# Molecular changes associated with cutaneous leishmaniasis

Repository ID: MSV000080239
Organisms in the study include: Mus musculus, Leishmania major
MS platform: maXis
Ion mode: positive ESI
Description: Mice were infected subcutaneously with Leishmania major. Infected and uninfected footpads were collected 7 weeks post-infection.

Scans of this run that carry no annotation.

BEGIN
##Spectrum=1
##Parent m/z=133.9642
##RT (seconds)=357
Peak m/z	Abundance %
74.944	7
77.041	23
83.086	11
101.955	11
105.046	17
106.040	9
106.063	10
123.967	100
128.929	16
128.984	8
END

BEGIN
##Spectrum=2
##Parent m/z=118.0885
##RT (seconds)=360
Peak m/z	Abundance %
76.936	30
92.947	6
112.950	44
118.089	100
END

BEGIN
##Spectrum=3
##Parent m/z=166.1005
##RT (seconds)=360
Peak m/z	Abundance %
83.064	17
94.073	15
109.079	10
121.077	20
124.090	100
125.096	14
125.899	5
125.952	13
166.101	15
END

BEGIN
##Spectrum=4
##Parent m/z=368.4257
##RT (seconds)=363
Peak m/z	Abundance %
88.078	14
97.070	10
98.062	10
105.070	6
117.076	8
128.072	12
141.129	9
147.117	7
181.176	9
187.158	10
195.925	7
226.247	8
263.170	7
283.256	9
304.186	9
324.327	9
366.380	27
368.425	100
END

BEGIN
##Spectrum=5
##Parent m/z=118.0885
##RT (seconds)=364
Peak m/z	Abundance %
76.934	16
118.089	100
END

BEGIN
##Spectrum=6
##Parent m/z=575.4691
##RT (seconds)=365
Peak m/z	Abundance %
81.077	8
83.087	10
102.062	7
116.995	8
117.073	7
120.091	9
135.122	10
171.111	8
184.075	8
241.220	9
255.233	11
269.249	10
282.276	8
310.315	7
365.274	12
368.299	7
573.489	14
575.464	100
END

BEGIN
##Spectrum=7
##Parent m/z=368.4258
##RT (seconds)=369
Peak m/z	Abundance %
83.087	9
88.078	6
110.100	6
111.086	5
130.162	6
131.975	6
145.078	8
155.091	7
155.107	6
217.108	6
226.046	7
230.074	8
254.120	7
338.386	7
340.247	5
366.285	7
366.374	9
368.426	100
END

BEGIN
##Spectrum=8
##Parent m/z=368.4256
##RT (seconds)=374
Peak m/z	Abundance %
91.057	14
96.072	18
102.093	11
105.070	9
107.057	10
111.120	10
114.056	10
121.099	10
133.099	9
146.970	12
214.218	9
214.985	12
217.197	9
247.091	13
321.162	15
366.289	10
366.387	14
368.426	100
END

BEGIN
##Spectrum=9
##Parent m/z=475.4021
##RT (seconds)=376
Peak m/z	Abundance %
91.058	7
94.071	5
94.082	5
109.104	9
121.024	5
137.013	9
153.004	13
155.023	35
157.002	18
171.017	100
172.013	7
173.016	8
222.133	5
223.121	10
237.196	6
251.047	5
472.495	7
475.399	9
END

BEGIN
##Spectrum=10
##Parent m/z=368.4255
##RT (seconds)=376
Peak m/z	Abundance %
79.058	7
81.070	6
117.073	7
142.045	3
187.151	5
195.991	6
199.153	4
203.181	4
205.157	3
224.904	9
312.331	7
351.266	6
366.378	14
368.427	100
END

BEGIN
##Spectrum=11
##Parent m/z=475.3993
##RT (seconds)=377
Peak m/z	Abundance %
93.040	5
135.083	4
137.013	16
137.100	4
139.025	5
153.006	14
155.021	33
156.021	5
156.999	10
171.015	100
172.014	12
173.012	4
173.030	6
175.009	5
189.025	6
228.208	3
251.045	7
302.147	3
END

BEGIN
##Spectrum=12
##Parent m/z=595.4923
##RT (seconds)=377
Peak m/z	Abundance %
81.072	11
88.080	9
95.087	7
101.063	5
109.104	7
255.133	5
269.156	5
282.164	4
283.266	16
310.314	9
311.299	17
312.330	9
341.368	5
507.419	34
508.411	8
509.422	6
538.595	6
595.492	100
END

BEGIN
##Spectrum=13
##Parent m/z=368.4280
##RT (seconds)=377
Peak m/z	Abundance %
83.088	6
85.103	7
95.087	7
97.084	6
101.028	6
111.957	6
123.093	6
142.123	6
201.141	7
241.185	7
252.163	6
303.883	7
308.950	6
324.332	12
325.331	8
349.200	6
366.379	7
368.424	100
END

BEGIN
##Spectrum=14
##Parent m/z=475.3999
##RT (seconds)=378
Peak m/z	Abundance %
81.069	3
93.040	5
120.083	3
121.018	5
137.012	12
139.025	6
153.005	11
155.021	31
157.000	10
157.020	4
166.094	4
171.016	100
172.019	9
172.995	4
173.016	10
430.395	3
472.490	4
473.335	6
END

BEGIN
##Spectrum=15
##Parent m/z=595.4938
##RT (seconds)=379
Peak m/z	Abundance %
98.986	5
123.061	5
147.112	5
184.076	6
255.139	5
282.157	4
283.257	11
284.266	6
311.304	6
312.335	8
330.340	7
340.363	10
343.169	6
367.287	5
507.420	44
508.423	27
592.555	5
595.491	100
END

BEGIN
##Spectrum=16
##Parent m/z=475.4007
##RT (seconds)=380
Peak m/z	Abundance %
93.039	3
95.090	3
97.036	3
101.135	3
137.011	7
138.984	2
153.006	10
155.022	32
157.000	8
171.017	100
172.015	9
172.996	5
173.018	4
175.012	3
189.031	7
205.942	3
235.178	2
472.391	3
END

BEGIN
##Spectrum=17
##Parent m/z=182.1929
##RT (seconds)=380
Peak m/z	Abundance %
83.090	10
84.051	10
97.085	6
99.045	6
115.005	11
121.971	11
139.124	10
160.994	8
182.192	100
END

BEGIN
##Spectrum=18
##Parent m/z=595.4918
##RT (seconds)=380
Peak m/z	Abundance %
83.086	7
91.059	6
93.072	14
101.062	6
102.092	11
184.073	9
283.260	17
310.313	18
343.170	6
423.325	10
507.420	69
508.421	28
538.600	9
581.417	8
583.434	5
592.402	5
592.585	5
595.494	100
END

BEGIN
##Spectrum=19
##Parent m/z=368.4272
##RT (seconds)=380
Peak m/z	Abundance %
79.053	5
81.070	6
83.075	7
85.104	5
110.071	8
121.096	6
124.091	6
141.134	6
175.996	6
179.972	8
211.074	5
219.045	6
222.030	7
239.060	6
247.172	6
266.138	7
366.298	7
368.426	100
END

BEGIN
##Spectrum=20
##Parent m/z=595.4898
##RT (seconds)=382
Peak m/z	Abundance %
83.089	8
85.108	7
95.090	8
102.092	9
124.089	8
184.076	24
215.180	6
283.235	6
283.261	10
284.297	7
311.300	10
312.327	13
322.155	7
340.358	20
507.418	72
508.421	31
593.479	7
595.491	100
END

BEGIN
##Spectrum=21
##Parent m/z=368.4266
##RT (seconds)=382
Peak m/z	Abundance %
79.055	6
81.075	9
88.078	7
93.075	8
95.087	7
106.086	12
107.089	7
111.045	7
121.104	7
133.029	6
147.116	8
150.152	7
160.116	6
195.098	8
240.288	11
252.175	8
366.381	8
368.426	100
END

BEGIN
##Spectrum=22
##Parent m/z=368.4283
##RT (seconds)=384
Peak m/z	Abundance %
83.088	8
85.107	10
88.067	8
91.058	8
96.095	10
107.088	8
119.089	6
131.000	8
131.091	7
157.103	6
173.139	7
176.017	6
214.077	8
256.261	8
284.304	7
324.157	10
366.364	13
368.427	100
END

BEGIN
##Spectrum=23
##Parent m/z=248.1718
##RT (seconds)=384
Peak m/z	Abundance %
83.067	3
83.100	3
96.071	4
107.063	13
109.078	4
110.073	4
120.047	4
123.975	3
124.065	5
124.089	100
125.089	12
131.024	5
138.058	5
146.099	3
147.099	4
148.090	21
150.125	2
165.069	3
END

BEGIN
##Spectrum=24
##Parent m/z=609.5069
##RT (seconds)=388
Peak m/z	Abundance %
81.073	4
88.079	4
89.059	4
95.084	4
99.083	4
133.089	5
227.203	4
239.157	4
256.236	5
264.269	5
282.283	10
282.317	15
283.271	9
309.329	4
310.305	5
606.562	3
607.492	4
609.507	100
END

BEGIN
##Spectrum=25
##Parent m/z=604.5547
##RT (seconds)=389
Peak m/z	Abundance %
82.072	7
85.105	10
95.091	10
102.096	6
177.109	7
177.128	9
184.077	8
255.235	91
256.235	20
269.249	47
270.258	9
282.282	16
283.266	100
284.266	19
311.299	5
405.324	6
601.473	5
604.558	7
END

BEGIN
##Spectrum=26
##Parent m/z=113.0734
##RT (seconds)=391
Peak m/z	Abundance %
83.065	37
98.009	92
98.080	31
99.008	56
104.957	26
107.018	100
113.075	31
END

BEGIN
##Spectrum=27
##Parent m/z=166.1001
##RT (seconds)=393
Peak m/z	Abundance %
83.064	5
84.050	2
93.070	6
104.067	4
121.081	8
123.077	11
124.091	100
148.086	14
149.070	4
150.065	7
166.103	11
END

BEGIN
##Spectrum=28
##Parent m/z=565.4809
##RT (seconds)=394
Peak m/z	Abundance %
81.074	4
83.088	7
89.062	10
97.102	3
195.119	6
281.297	8
282.281	88
283.283	16
299.303	4
308.295	9
309.325	11
310.312	65
311.317	14
327.335	6
510.558	3
562.538	4
563.560	3
565.480	100
END

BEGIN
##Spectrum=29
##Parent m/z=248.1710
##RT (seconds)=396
Peak m/z	Abundance %
81.056	7
107.065	6
118.119	2
121.093	5
123.970	4
124.090	100
125.092	4
126.100	4
148.089	12
149.098	7
165.116	19
173.067	5
189.113	7
END

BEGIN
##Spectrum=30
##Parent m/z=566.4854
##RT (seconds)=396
Peak m/z	Abundance %
89.060	5
98.988	5
121.103	5
267.274	6
280.273	7
281.299	5
282.280	86
282.325	6
283.286	10
308.296	11
309.328	12
310.313	100
311.314	11
312.319	6
327.341	5
564.608	5
564.639	9
566.485	59
END

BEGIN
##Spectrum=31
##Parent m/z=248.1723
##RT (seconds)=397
Peak m/z	Abundance %
83.062	21
85.077	4
93.062	3
98.040	3
106.068	4
107.063	13
124.090	100
140.034	3
146.979	3
149.065	3
159.094	4
165.115	4
177.153	3
189.118	3
189.149	3
206.144	3
220.147	5
229.127	3
END

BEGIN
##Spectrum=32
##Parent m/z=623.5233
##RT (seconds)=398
Peak m/z	Abundance %
81.073	6
85.105	5
89.062	6
95.088	6
109.107	3
145.951	2
149.131	3
184.074	6
282.318	3
283.264	3
285.274	3
288.932	3
311.298	5
492.551	3
620.592	3
621.440	3
621.510	4
623.523	100
END

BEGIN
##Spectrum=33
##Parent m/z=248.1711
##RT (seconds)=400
Peak m/z	Abundance %
81.073	13
82.071	5
83.060	18
106.069	7
107.062	6
120.058	6
120.086	8
122.103	7
124.089	100
125.097	10
148.087	24
149.089	5
164.966	6
165.120	16
187.100	6
206.142	4
230.141	5
230.202	6
END

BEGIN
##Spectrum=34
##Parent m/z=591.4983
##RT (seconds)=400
Peak m/z	Abundance %
85.012	6
89.062	9
175.065	6
185.137	6
192.184	6
236.885	9
254.285	7
255.242	6
264.271	6
281.247	9
283.264	9
284.264	6
310.317	12
495.489	7
588.549	12
589.055	7
589.487	6
591.493	100
END

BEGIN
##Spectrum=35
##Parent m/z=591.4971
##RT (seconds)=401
Peak m/z	Abundance %
81.073	9
85.103	7
135.117	7
146.110	7
251.066	6
264.272	10
270.312	6
281.253	7
282.251	7
282.313	7
283.264	13
309.328	8
346.313	7
538.601	12
589.357	9
589.480	16
589.549	11
591.499	100
END

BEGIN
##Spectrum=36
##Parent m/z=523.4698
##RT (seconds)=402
Peak m/z	Abundance %
81.072	10
83.088	6
85.107	9
86.100	6
89.065	7
95.089	10
157.867	7
184.073	6
200.142	7
233.016	9
255.145	7
270.313	13
271.327	8
298.353	19
310.326	7
457.366	7
521.467	11
523.472	100
END

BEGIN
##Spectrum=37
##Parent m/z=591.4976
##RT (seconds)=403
Peak m/z	Abundance %
85.013	5
93.072	6
95.087	8
132.976	7
189.134	5
236.242	6
268.300	5
269.251	10
281.293	5
283.264	7
296.334	6
307.272	5
310.314	5
336.307	5
538.602	5
589.417	8
589.456	11
591.496	100
END

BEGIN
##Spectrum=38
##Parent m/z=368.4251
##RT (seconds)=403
Peak m/z	Abundance %
91.056	5
93.071	6
135.123	5
146.995	3
186.999	6
212.003	9
234.101	6
242.129	5
249.093	4
305.079	3
310.158	11
311.189	5
312.319	3
327.029	6
331.340	4
336.102	5
366.255	7
368.425	100
END

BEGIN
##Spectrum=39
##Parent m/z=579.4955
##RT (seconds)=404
Peak m/z	Abundance %
85.106	4
89.062	3
95.087	4
96.091	2
195.122	4
240.264	2
254.283	4
282.282	3
282.317	3
283.281	3
284.270	3
296.302	2
298.270	2
298.354	2
310.312	4
311.291	4
577.483	4
579.497	100
END

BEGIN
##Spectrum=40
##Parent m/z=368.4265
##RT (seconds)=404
Peak m/z	Abundance %
95.088	5
115.057	14
121.967	6
123.095	5
130.159	3
173.030	6
189.092	5
199.127	6
209.069	3
225.166	4
241.180	5
259.211	3
268.971	6
284.246	3
321.117	5
324.326	5
356.218	4
368.427	100
END

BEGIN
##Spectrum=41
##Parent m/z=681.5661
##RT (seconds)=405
Peak m/z	Abundance %
83.088	5
85.108	3
87.047	5
88.078	5
89.063	5
105.035	4
161.137	3
163.080	6
283.256	5
284.265	5
285.256	3
297.282	4
325.313	4
511.562	3
678.459	4
679.464	7
679.539	8
681.563	100
END

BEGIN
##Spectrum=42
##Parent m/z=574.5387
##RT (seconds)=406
Peak m/z	Abundance %
81.074	10
85.103	5
89.062	27
95.088	12
97.102	7
107.072	5
109.096	5
133.087	9
164.989	5
189.095	4
195.127	16
199.145	4
200.074	4
255.236	17
269.251	29
270.250	12
283.266	100
284.265	14
END

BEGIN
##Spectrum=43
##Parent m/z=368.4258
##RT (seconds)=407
Peak m/z	Abundance %
95.087	8
107.091	8
129.077	8
147.998	4
154.986	6
157.105	7
159.095	6
160.993	7
169.104	10
212.111	6
212.157	3
254.022	7
257.308	5
296.212	13
350.285	8
368.426	100
END

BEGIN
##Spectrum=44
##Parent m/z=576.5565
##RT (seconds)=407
Peak m/z	Abundance %
83.087	4
89.064	9
95.086	4
121.103	6
133.090	4
177.115	4
195.124	15
255.234	29
269.249	30
270.254	14
283.266	100
284.271	25
296.296	7
310.319	6
389.328	5
475.317	5
573.222	4
574.485	5
END

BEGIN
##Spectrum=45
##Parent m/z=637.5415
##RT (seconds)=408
Peak m/z	Abundance %
81.073	3
85.105	3
95.089	4
133.087	3
184.077	4
240.155	3
282.282	4
282.307	3
283.266	21
284.102	3
285.271	4
310.311	7
311.294	16
312.303	3
482.536	3
483.528	3
521.586	3
637.540	100
END

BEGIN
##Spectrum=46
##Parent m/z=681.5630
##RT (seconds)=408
Peak m/z	Abundance %
83.089	6
85.106	10
105.036	5
123.096	5
133.104	7
153.141	4
163.084	8
184.077	7
198.230	4
230.108	4
311.300	8
324.920	4
393.337	5
401.145	5
678.548	6
679.457	10
679.554	12
681.565	100
END

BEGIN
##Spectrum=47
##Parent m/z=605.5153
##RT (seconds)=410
Peak m/z	Abundance %
80.062	16
81.074	22
86.099	10
99.085	9
121.067	11
157.110	9
255.233	16
264.272	11
269.252	14
281.295	11
282.285	55
282.318	16
283.271	16
310.309	57
311.287	10
520.588	21
603.401	10
605.512	100
END

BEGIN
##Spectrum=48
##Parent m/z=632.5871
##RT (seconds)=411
Peak m/z	Abundance %
81.072	3
83.088	3
85.104	9
109.104	4
111.084	3
133.086	4
269.249	14
270.251	3
282.283	10
283.266	100
284.268	20
297.281	12
299.310	3
310.310	17
311.294	3
327.333	3
482.518	3
510.569	3
END

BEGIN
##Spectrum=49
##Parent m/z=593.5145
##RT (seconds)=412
Peak m/z	Abundance %
89.061	3
107.073	5
195.130	5
197.131	3
209.134	4
218.874	3
268.302	5
282.324	4
283.264	5
297.292	3
310.312	7
492.549	3
507.421	9
538.590	6
577.490	3
590.577	3
591.490	9
593.513	100
END

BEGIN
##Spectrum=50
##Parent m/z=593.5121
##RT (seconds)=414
Peak m/z	Abundance %
89.065	4
195.127	4
268.302	2
269.304	2
282.278	2
282.320	4
283.265	2
284.272	2
309.326	10
310.313	48
311.313	10
327.336	6
507.414	5
524.579	2
538.581	2
539.602	5
591.500	5
593.513	100
END

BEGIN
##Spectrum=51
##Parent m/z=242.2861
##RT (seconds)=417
Peak m/z	Abundance %
85.103	13
105.047	11
107.070	8
110.960	11
113.021	5
116.044	13
119.067	15
121.967	10
129.046	13
131.026	12
137.108	6
160.084	7
191.976	9
210.891	14
226.127	8
242.287	100
END

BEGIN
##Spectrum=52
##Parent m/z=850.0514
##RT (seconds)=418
Peak m/z	Abundance %
91.060	74
167.057	45
223.063	26
225.043	86
226.048	20
283.034	22
285.012	42
299.061	84
300.058	16
301.058	15
303.027	38
319.940	14
355.069	39
356.071	21
357.076	20
359.032	42
807.999	100
809.012	18
END

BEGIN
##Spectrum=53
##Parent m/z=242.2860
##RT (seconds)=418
Peak m/z	Abundance %
77.042	11
81.039	11
81.074	9
85.074	9
87.050	11
92.053	9
95.019	12
108.081	10
129.047	12
145.044	6
158.972	9
159.076	10
172.977	9
175.121	11
176.003	9
200.083	8
227.067	6
242.286	100
END

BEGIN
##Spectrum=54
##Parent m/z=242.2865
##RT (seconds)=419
Peak m/z	Abundance %
82.948	8
83.097	12
93.071	12
95.060	8
113.029	7
115.051	14
123.964	9
129.057	10
131.109	7
133.080	9
141.981	8
146.083	6
172.985	17
173.135	11
174.100	9
179.148	14
196.850	9
242.288	100
END

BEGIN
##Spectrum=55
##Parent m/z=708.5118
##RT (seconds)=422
Peak m/z	Abundance %
124.041	11
130.155	9
147.119	16
154.142	9
251.046	26
327.078	100
328.082	34
383.142	97
384.142	17
439.205	81
440.209	30
495.268	94
496.275	14
551.332	54
607.393	42
608.384	31
663.449	19
708.506	15
END

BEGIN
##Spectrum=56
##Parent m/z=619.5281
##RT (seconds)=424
Peak m/z	Abundance %
96.050	6
97.108	5
105.034	6
166.074	5
186.099	5
203.029	5
213.152	5
236.242	5
250.131	5
264.269	14
265.277	7
267.929	5
282.325	7
283.263	18
310.289	6
548.500	5
616.589	9
619.530	100
END

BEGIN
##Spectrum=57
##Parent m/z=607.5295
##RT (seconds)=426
Peak m/z	Abundance %
82.069	4
83.095	4
173.085	4
177.126	7
215.037	4
254.289	5
264.270	5
268.317	4
282.315	16
283.323	5
297.284	5
354.348	6
521.585	5
522.598	4
552.377	4
605.423	5
605.519	10
607.527	100
END

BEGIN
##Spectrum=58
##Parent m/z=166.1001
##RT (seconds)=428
Peak m/z	Abundance %
83.064	19
84.047	4
107.062	4
107.094	7
123.096	10
123.974	3
124.058	5
124.089	100
125.088	15
132.069	5
137.098	5
141.984	8
148.090	4
150.065	2
166.102	15
END

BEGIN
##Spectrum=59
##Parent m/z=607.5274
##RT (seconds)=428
Peak m/z	Abundance %
79.058	3
85.103	5
86.103	3
89.064	4
263.170	5
264.269	3
282.285	5
282.313	11
283.261	6
283.318	5
285.272	3
309.289	3
310.306	3
506.574	3
520.579	5
604.408	5
604.597	3
607.530	100
END

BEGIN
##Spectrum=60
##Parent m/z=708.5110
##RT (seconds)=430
Peak m/z	Abundance %
147.119	19
251.047	26
307.110	12
327.078	72
328.083	18
383.142	59
384.147	14
439.207	75
440.213	16
495.267	100
496.270	33
551.333	52
552.332	22
553.345	10
607.389	43
608.395	16
663.455	29
708.504	11
END

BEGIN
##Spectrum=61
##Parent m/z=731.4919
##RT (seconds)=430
Peak m/z	Abundance %
83.059	19
97.069	24
99.045	19
327.081	100
383.141	67
383.401	23
384.167	26
439.204	64
455.101	21
495.261	56
523.496	19
551.334	31
607.416	20
664.453	22
686.440	76
687.442	67
727.454	19
731.498	28
END

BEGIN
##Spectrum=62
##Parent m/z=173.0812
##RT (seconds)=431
Peak m/z	Abundance %
112.017	12
124.077	13
133.078	14
143.018	12
146.071	23
148.979	100
149.033	5
149.980	13
149.994	17
150.976	56
173.083	30
END

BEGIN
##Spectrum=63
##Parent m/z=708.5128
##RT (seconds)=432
Peak m/z	Abundance %
251.050	26
307.115	12
311.292	10
327.081	81
328.083	15
383.142	52
384.142	18
439.205	82
440.212	13
495.265	100
496.269	28
551.331	41
552.333	15
607.389	45
608.396	19
663.444	22
664.459	22
708.521	16
END

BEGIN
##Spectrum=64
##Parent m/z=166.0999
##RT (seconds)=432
Peak m/z	Abundance %
82.069	9
83.063	25
89.018	4
103.056	4
107.063	11
124.090	100
125.075	5
125.092	10
142.977	3
148.093	6
END

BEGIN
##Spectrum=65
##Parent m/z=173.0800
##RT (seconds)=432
Peak m/z	Abundance %
95.090	18
131.923	5
143.094	14
148.979	100
150.977	13
173.077	16
END

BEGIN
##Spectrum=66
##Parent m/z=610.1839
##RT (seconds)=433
Peak m/z	Abundance %
91.060	100
92.061	15
149.047	24
167.058	86
168.059	19
239.102	18
267.007	12
268.983	10
282.319	30
283.036	18
283.317	10
285.016	22
299.062	41
355.069	42
420.993	13
520.582	19
607.523	55
608.528	24
END

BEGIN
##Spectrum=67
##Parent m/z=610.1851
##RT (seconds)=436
Peak m/z	Abundance %
79.024	11
91.060	100
167.057	40
168.061	14
239.097	16
268.983	14
282.319	39
283.031	18
283.326	11
285.012	26
299.065	29
303.023	12
355.071	35
402.963	15
418.997	12
520.592	11
607.533	39
608.677	25
END

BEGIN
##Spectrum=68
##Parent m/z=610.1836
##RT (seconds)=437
Peak m/z	Abundance %
83.086	10
91.060	100
109.071	12
167.057	53
168.061	11
225.040	14
239.098	35
282.318	64
283.034	26
285.009	42
299.062	39
300.061	11
301.066	15
355.068	26
356.071	16
418.998	11
492.542	11
607.525	27
END

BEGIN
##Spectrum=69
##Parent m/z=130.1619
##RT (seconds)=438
Peak m/z	Abundance %
85.045	11
98.955	11
103.057	10
121.967	100
END

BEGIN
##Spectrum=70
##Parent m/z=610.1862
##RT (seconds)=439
Peak m/z	Abundance %
91.060	100
109.071	8
167.057	28
225.043	13
239.100	16
282.317	33
283.032	20
285.011	25
286.011	13
303.023	11
344.976	16
355.069	13
402.962	8
418.992	15
419.999	8
607.527	12
608.542	9
610.186	8
END

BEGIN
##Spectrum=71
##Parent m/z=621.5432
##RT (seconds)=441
Peak m/z	Abundance %
85.069	7
95.083	6
109.109	8
164.142	6
184.073	7
186.142	5
238.142	6
254.279	9
261.113	6
392.426	5
492.554	8
516.319	6
617.487	6
619.071	5
619.379	11
619.442	13
619.535	10
621.542	100
END

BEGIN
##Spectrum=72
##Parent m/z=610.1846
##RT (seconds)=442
Peak m/z	Abundance %
91.060	100
149.047	41
167.057	69
239.095	39
266.998	17
282.320	46
283.322	17
285.012	28
299.066	36
300.065	44
355.072	55
356.082	20
402.963	35
419.004	28
538.589	25
607.524	30
608.539	20
608.670	26
END

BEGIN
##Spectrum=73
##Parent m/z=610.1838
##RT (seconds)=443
Peak m/z	Abundance %
81.071	14
91.060	100
149.045	19
167.059	50
225.044	29
239.099	20
267.001	17
282.316	44
285.009	24
286.011	13
299.062	23
300.063	19
355.072	37
356.080	21
418.997	23
520.587	22
607.531	25
608.656	13
END

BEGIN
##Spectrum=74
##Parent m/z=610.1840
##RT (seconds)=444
Peak m/z	Abundance %
91.062	78
167.059	100
239.095	37
268.984	23
282.318	62
283.034	18
283.316	16
285.008	49
286.012	22
299.064	54
355.073	55
419.001	18
520.587	15
521.596	20
538.592	16
607.535	41
608.548	23
608.683	24
END
